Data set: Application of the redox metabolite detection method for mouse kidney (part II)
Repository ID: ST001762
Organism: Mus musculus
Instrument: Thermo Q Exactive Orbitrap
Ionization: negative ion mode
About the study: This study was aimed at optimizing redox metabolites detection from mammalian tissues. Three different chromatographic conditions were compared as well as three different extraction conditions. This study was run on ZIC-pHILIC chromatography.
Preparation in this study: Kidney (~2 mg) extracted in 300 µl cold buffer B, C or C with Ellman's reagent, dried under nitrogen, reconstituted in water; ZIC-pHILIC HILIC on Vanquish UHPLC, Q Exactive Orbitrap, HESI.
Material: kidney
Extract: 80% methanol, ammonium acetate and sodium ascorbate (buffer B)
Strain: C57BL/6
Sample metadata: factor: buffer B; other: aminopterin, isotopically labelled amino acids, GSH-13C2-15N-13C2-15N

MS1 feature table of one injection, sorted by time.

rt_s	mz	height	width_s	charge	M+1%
764	115.076	4.2e5	35	-	-
764	323.029	1.4e5	16	-	-
764	612.002	1.1e5	9	-	-
764	310.992	7.2e4	13	-	-
765	622.994	4.0e5	14	-	-
765	638.962	1.0e5	15	-	-
765	616.978	1.0e5	15	1	22
766	402.996	2.5e5	15	1	8
766	698.990	7.4e4	14	-	-
768	644.975	1.2e5	14	1	21
768	386.034	1.1e5	10	1	18
769	84.009	6.4e5	13	-	-
769	289.010	3.2e5	15	2	21
769	406.903	2.2e5	14	1	27
769	240.871	1.7e5	20	-	-
769	238.870	1.6e5	15	-	-
769	237.871	1.3e5	19	-	-
769	265.148	1.2e5	108	-	-
769	234.872	1.1e5	21	-	-
769	311.169	1.1e5	117	-	-
769	249.145	1.0e5	14	-	-
769	242.873	7.7e4	13	-	-
769	321.983	7.7e4	14	-	-
769	623.998	7.1e4	14	-	-
769	294.994	7.1e4	11	-	-
771	602.014	1.3e5	15	-	-
774	611.147	2.8e5	4	1	25
774	286.060	2.3e5	4	-	-
774	318.096	1.4e5	4	-	-
774	425.081	1.2e5	4	-	-
774	362.051	1.1e5	4	-	-
774	305.069	8.9e4	7	-	-
775	124.007	4.8e5	9	-	-
775	122.968	3.8e5	61	-	-
775	140.978	1.8e5	57	-	-
775	78.959	1.5e5	13	-	-
777	131.083	1.5e5	20	-	-
777	235.954	1.1e5	80	-	-
780	95.980	2.5e5	24	-	-
780	231.992	1.8e5	23	-	-
780	258.891	8.2e4	62	-	-
780	313.931	7.7e4	63	-	-
784	345.215	1.0e5	15	-	-
786	78.959	1.0e5	63	-	-
786	145.014	1.0e5	130	-	-
788	96.970	5.5e5	22	-	-
799	264.908	8.5e4	69	-	-
801	258.992	1.0e5	23	1	13
804	147.030	1.5e5	73	-	-
804	198.954	1.3e5	338	-	-
806	143.108	6.5e5	35	-	-
810	91.022	5.1e5	41	-	-
810	310.902	7.1e4	75	-	-
814	96.970	4.7e5	11	-	-
814	76.970	3.9e5	122	-	-
814	173.958	3.0e5	81	-	-
814	95.980	2.7e5	222	-	-
814	140.978	2.7e5	124	-	-
814	237.125	1.8e5	147	-	-
814	135.945	9.4e4	139	-	-
817	90.971	5.5e5	37	-	-
821	174.955	2.1e5	79	-	-
821	345.128	1.0e5	20	1	22
823	323.146	5.1e5	20	1	15
823	154.947	4.1e5	84	-	-
825	124.007	1.8e5	9	-	-
828	96.977	1.9e5	25	-	-
830	232.925	3.1e5	77	-	-
832	276.932	8.8e4	30	-	-
834	122.968	4.6e5	48	-	-
836	258.921	1.3e5	191	-	-
838	84.009	6.5e5	12	-	-
842	96.970	4.8e5	142	-	-
844	229.081	7.1e4	6	-	-
845	313.186	1.5e5	12	-	-
845	319.064	9.8e4	15	1	18
845	74.994	9.6e4	11	-	-
848	185.091	1.5e5	23	-	-
848	320.896	9.3e4	94	-	-
848	78.959	8.6e4	69	-	-
850	143.108	6.7e5	16	-	-
851	285.038	7.7e4	16	-	-
859	89.024	3.1e5	168	-	-
860	290.894	9.0e4	27	-	-
862	91.022	5.7e5	61	-	-
862	90.971	5.6e5	16	-	-
862	143.916	1.6e5	132	-	-
862	220.936	8.3e4	21	-	-
862	238.889	7.2e4	12	-	-
863	122.968	5.1e5	81	-	-
865	118.927	3.2e5	43	-	-
866	121.030	5.0e5	95	-	-
866	273.883	2.9e5	150	-	-
866	274.881	1.4e5	90	-	-
866	244.875	8.7e4	27	-	-
866	270.889	8.1e4	34	-	-
868	138.911	1.7e5	100	-	-
868	99.926	1.1e5	24	-	-
869	192.911	4.8e5	169	-	-
869	316.890	2.1e5	61	-	-
869	156.921	1.2e5	136	-	-
869	256.890	8.8e4	6	-	-
871	114.934	5.3e5	30	-	-
874	157.087	1.1e5	299	-	-
874	116.925	7.7e4	7	-	-
875	87.045	1.9e5	297	-	-
878	196.903	3.7e5	159	-	-
878	178.903	1.6e5	135	-	-
878	196.910	1.4e5	75	-	-
881	143.108	6.9e5	30	-	-
881	114.934	5.2e5	16	-	-
883	76.970	3.4e5	77	-	-
883	229.062	9.2e4	21	-	-
883	116.924	9.1e4	13	-	-
884	195.086	4.9e5	25	-	-
884	94.993	3.4e5	95	-	-
884	301.051	1.4e5	24	-	-
884	293.063	7.7e4	10	-	-
886	131.083	2.3e5	27	-	-
886	295.034	7.4e4	15	-	-
887	235.079	2.0e5	23	-	-
889	237.871	9.3e4	64	-	-
890	96.977	2.1e5	19	-	-
890	183.113	1.9e5	25	-	-
890	238.870	1.0e5	51	-	-
890	178.060	7.5e4	24	-	-
892	90.971	6.0e5	6	-	-
892	240.871	1.6e5	34	-	-
892	279.069	8.6e4	13	-	-
892	242.873	7.7e4	10	-	-
895	157.123	6.9e5	25	-	-
896	163.062	7.9e4	81	-	-
896	116.924	7.7e4	18	-	-
898	90.971	5.8e5	22	-	-
898	118.933	1.1e5	73	-	-
899	350.861	2.0e5	137	-	-
906	116.924	7.3e4	16	-	-
908	91.022	6.0e5	76	1	3
908	216.854	8.4e4	39	-	-
909	298.914	1.0e5	43	-	-
909	344.853	8.0e4	4	-	-
912	157.123	6.8e5	19	-	-
912	84.009	6.8e5	22	-	-
915	138.942	9.7e4	233	-	-
915	239.060	7.3e4	6	-	-
917	154.947	1.3e5	15	-	-
917	116.924	7.1e4	7	-	-
918	99.926	9.0e4	10	-	-
918	368.872	7.2e4	126	1	22
923	90.971	5.6e5	9	-	-
923	76.970	2.9e5	25	-	-
929	140.966	7.2e4	258	-	-
933	105.936	1.2e5	106	-	-
935	232.925	1.6e5	6	-	-
935	157.087	1.0e5	94	-	-
935	194.940	9.8e4	7	-	-
938	84.009	6.4e5	13	-	-
941	76.970	3.2e5	64	-	-
941	73.030	2.3e5	25	-	-
941	99.926	8.0e4	31	-	-
942	143.071	1.1e5	350	-	-
944	143.108	6.6e5	4	-	-
945	140.978	2.8e5	204	-	-
950	84.009	6.7e5	9	-	-
950	234.872	8.7e4	13	-	-
953	155.108	7.5e4	39	-	-
956	94.993	4.5e5	18	-	-
959	84.009	6.9e5	27	-	-
959	90.971	5.6e5	18	-	-
959	246.930	7.6e4	36	-	-
960	143.108	6.4e5	13	-	-
960	80.965	1.7e5	96	-	-
960	96.977	1.6e5	28	-	-
966	204.913	1.8e5	384	-	-
969	143.108	6.7e5	10	-	-
971	91.022	5.3e5	13	-	-
972	138.942	1.1e5	195	-	-
975	91.022	5.6e5	138	-	-
975	96.978	1.3e5	21	-	-
981	90.971	5.6e5	15	-	-
983	238.889	7.8e4	15	-	-
984	122.968	4.4e5	18	-	-
993	122.968	4.9e5	33	-	-
993	154.960	1.0e5	94	-	-
995	157.123	6.7e5	15	-	-
995	90.971	5.7e5	18	-	-
996	180.958	8.4e4	319	-	-
996	414.846	7.3e4	6	-	-
999	222.915	3.9e5	381	-	-
1001	94.993	5.5e5	19	-	-
1001	154.947	1.3e5	111	-	-
1004	157.123	6.8e5	33	-	-
1005	74.994	7.1e4	28	-	-
1020	96.977	1.6e5	33	-	-
1023	94.993	5.5e5	16	-	-
1029	94.993	6.5e5	6	-	-
1031	156.943	5.3e5	424	-	-
1035	90.971	5.4e5	13	-	-
1035	121.030	4.7e5	353	-	-
1035	96.977	1.4e5	12	-	-
1037	143.108	6.7e5	30	-	-
1037	115.076	4.8e5	332	-	-
1037	89.024	2.9e5	21	-	-
1037	80.965	1.7e5	25	-	-
1037	110.025	8.5e4	165	-	-
1041	96.977	1.6e5	16	-	-
1041	332.897	9.9e4	114	-	-
1049	94.993	6.7e5	13	-	-
1050	122.968	4.5e5	42	-	-
1056	154.947	1.1e5	58	-	-
1058	90.971	5.6e5	7	-	-
1062	96.977	1.3e5	9	-	-
1064	406.903	2.6e5	194	-	-
1064	158.909	8.7e4	24	-	-
1064	160.910	7.1e4	30	-	-
1065	156.908	1.9e5	40	-	-
1065	392.864	7.1e4	13	1	26
1071	84.009	5.2e5	9	-	-
1071	96.977	1.3e5	16	-	-
1073	250.948	4.9e5	201	-	-
1074	157.123	6.8e5	94	-	-
1077	117.929	6.7e5	46	-	-
1077	120.972	2.8e5	124	-	-
1077	329.925	8.8e4	73	-	-
1079	94.993	6.9e5	7	-	-
1079	122.968	4.5e5	16	-	-
1080	89.024	2.9e5	60	-	-
1080	314.886	2.3e5	223	-	-
1086	328.925	4.9e5	211	-	-
1088	122.968	4.3e5	6	-	-
1092	336.868	9.3e4	91	-	-
1098	90.971	4.9e5	15	-	-
1101	84.009	5.7e5	7	-	-
1101	96.978	1.3e5	25	-	-
1103	143.108	6.9e5	30	-	-
1103	254.919	3.5e5	166	-	-
1109	96.977	1.3e5	15	-	-
1113	172.970	4.1e5	199	-	-
1116	122.968	5.5e5	34	-	-
1118	140.978	2.7e5	10	-	-
1118	154.960	1.5e5	129	-	-
1121	143.108	6.2e5	6	-	-
1125	144.976	1.9e5	225	-	-
1125	276.901	9.2e4	57	-	-
1128	117.929	5.0e5	22	-	-
1128	90.971	4.7e5	12	-	-
1133	122.968	6.3e5	9	-	-
1133	376.861	1.5e5	136	-	-
1137	91.022	5.7e5	28	-	-
1137	89.024	3.0e5	36	-	-
1137	354.879	1.7e5	159	-	-
1140	194.952	2.0e5	144	-	-
1142	90.971	5.3e5	9	-	-
1143	120.972	3.4e5	63	-	-
1143	154.960	1.4e5	19	-	-
1145	294.912	1.4e5	70	-	-
1148	262.907	2.1e5	271	-	-
1149	382.866	7.3e4	16	-	-
1151	73.030	2.4e5	216	-	-
1151	244.906	1.3e5	40	-	-
1151	310.878	1.1e5	31	-	-
1151	234.945	1.0e5	27	-	-
1152	146.966	2.4e5	49	-	-
1152	328.879	2.0e5	45	1	8
1154	350.870	1.1e5	15	-	-
1154	388.865	8.2e4	12	2	25
1155	416.842	1.0e5	16	-	-
1155	355.879	9.5e4	10	-	-
1157	266.929	2.0e5	51	-	-
1157	394.851	1.6e5	24	-	-
1157	434.843	1.3e5	19	-	-
1157	281.249	1.1e5	3	1	18
1157	300.917	8.1e4	18	-	-
1157	371.871	7.5e4	10	-	-
1158	291.895	1.9e5	18	-	-
1158	364.874	1.7e5	22	-	-
1158	311.891	1.8e5	16	-	-
1158	523.820	9.2e4	17	-	-
1158	441.846	8.3e4	9	-	-
1161	500.815	8.1e4	20	-	-
1161	470.838	8.7e4	16	-	-
1161	503.824	7.9e4	31	-	-
1161	350.893	7.4e4	4	-	-
1161	258.909	7.2e4	9	-	-
1162	417.856	1.3e5	22	-	-
1164	372.894	1.4e5	45	-	-
1164	576.803	1.4e5	10	1	13
1164	478.858	1.0e5	38	-	-
1164	408.856	1.0e5	6	-	-
1165	366.885	8.2e4	12	-	-
1166	344.877	2.3e5	12	-	-
1166	419.867	1.6e5	4	-	-
1166	556.807	1.4e5	10	-	-
1166	306.922	1.3e5	51	-	-
1166	384.876	9.6e4	3	-	-
1166	758.758	7.6e4	7	-	-
1167	546.824	5.3e5	37	-	-
1167	386.881	1.4e5	16	-	-
1167	629.787	1.2e5	7	1	17
1167	333.899	1.2e5	23	-	-
1167	662.772	9.2e4	33	1	34
1169	633.297	1.1e5	27	-	-
1169	874.705	7.3e4	12	-	-
1170	895.372	1.1e5	7	-	-
1170	652.792	1.1e5	29	-	-
1170	682.771	8.5e4	32	-	-
1172	397.860	1.9e5	21	-	-
1172	789.408	1.2e5	6	-	-
1172	246.942	1.0e5	26	-	-
1172	873.383	8.6e4	18	-	-
1172	438.865	8.5e4	46	-	-
1173	666.282	1.3e5	19	-	-
1173	788.739	9.9e4	19	-	-
1173	131.035	7.2e4	40	-	-
1175	93.035	2.0e5	88	-	-
1175	87.045	1.6e5	15	-	-
1175	505.835	1.0e5	6	-	-
1175	169.087	8.3e4	25	-	-
1175	103.040	7.6e4	4	-	-
1176	791.744	3.3e5	28	-	-
1176	526.828	1.0e5	25	-	-
1176	402.872	8.9e4	11	-	-
1176	894.703	8.7e4	9	-	-
1178	632.795	5.7e5	27	-	-
1178	559.815	5.1e5	30	-	-
1178	200.957	2.5e5	55	-	-
1178	950.691	2.1e5	24	-	-
1178	439.863	1.6e5	4	-	-
1178	792.245	1.0e5	7	-	-
1178	864.722	9.8e4	25	-	-
1178	767.417	9.1e4	10	-	-
1178	654.789	9.1e4	10	-	-
1178	194.952	7.9e4	12	-	-
1178	292.908	7.6e4	4	-	-
1179	718.764	6.8e5	31	-	-
1179	401.370	2.0e5	27	-	-
1179	802.740	1.5e5	22	-	-
1179	860.052	1.3e5	15	-	-
1179	272.922	1.1e5	18	-	-
1179	80.012	9.3e4	19	-	-
1181	685.778	4.7e5	28	-	-
1181	348.388	1.9e5	13	-	-
1181	368.384	1.7e5	31	-	-
1181	739.261	9.2e4	24	-	-
1181	578.814	8.9e4	12	-	-
1181	664.783	7.2e4	27	-	-
1182	771.748	3.7e5	30	-	-
1182	579.811	3.7e5	25	-	-
1182	844.727	2.9e5	21	-	-
1182	983.676	1.7e5	25	-	-
1182	101.981	1.5e5	52	-	-
1182	683.443	1.2e5	16	-	-
1182	100.989	9.5e4	25	-	-
1182	609.790	9.4e4	34	-	-
1182	230.936	9.4e4	12	-	-
1182	441.864	9.2e4	13	-	-
1182	138.020	8.6e4	43	-	-
1182	719.767	8.6e4	18	-	-
1182	686.280	8.3e4	24	-	-
1182	241.217	7.0e4	7	-	-
1183	295.907	9.5e4	27	-	-
1184	665.780	5.3e5	30	-	-
1184	738.760	4.3e5	28	-	-
1184	877.712	2.6e5	27	1	26
1184	838.061	1.9e5	7	-	-
1184	970.686	1.5e5	31	-	-
1184	944.026	1.1e5	9	-	-
1184	845.229	8.6e4	12	-	-
1184	160.965	8.5e4	36	-	-
1184	178.975	8.0e4	24	-	-
1185	96.988	3.6e5	34	-	-
1185	401.871	1.9e5	39	-	-
1185	908.709	1.9e5	27	-	-
1185	966.016	1.5e5	12	-	-
1185	450.842	1.4e5	8	-	-
1185	484.850	9.8e4	25	-	-
1185	895.373	7.8e4	7	-	-
1187	897.708	2.9e5	27	-	-
1187	134.986	1.6e5	58	-	-
1187	453.850	1.4e5	25	-	-
1187	735.753	1.0e5	16	-	-
1187	772.250	1.0e5	10	-	-
1187	696.774	7.8e4	27	-	-
1188	538.820	1.4e5	3	-	-
1188	102.990	1.4e5	42	-	-
1188	613.300	1.3e5	18	-	-
1188	825.733	1.1e5	28	-	-
1188	335.900	1.1e5	16	-	-
1188	666.783	9.9e4	15	-	-
1188	558.818	8.9e4	7	-	-
1188	141.982	7.9e4	18	-	-
1188	560.317	7.5e4	10	2	101
1188	118.927	7.1e4	15	-	-
1190	314.900	1.6e5	6	-	-
1190	719.266	1.1e5	24	-	-
1190	348.888	8.9e4	4	-	-
1190	772.748	7.6e4	10	-	-
1191	281.249	1.1e5	3	-	-
1193	640.782	2.2e5	7	1	19
1193	746.748	1.4e5	10	-	-
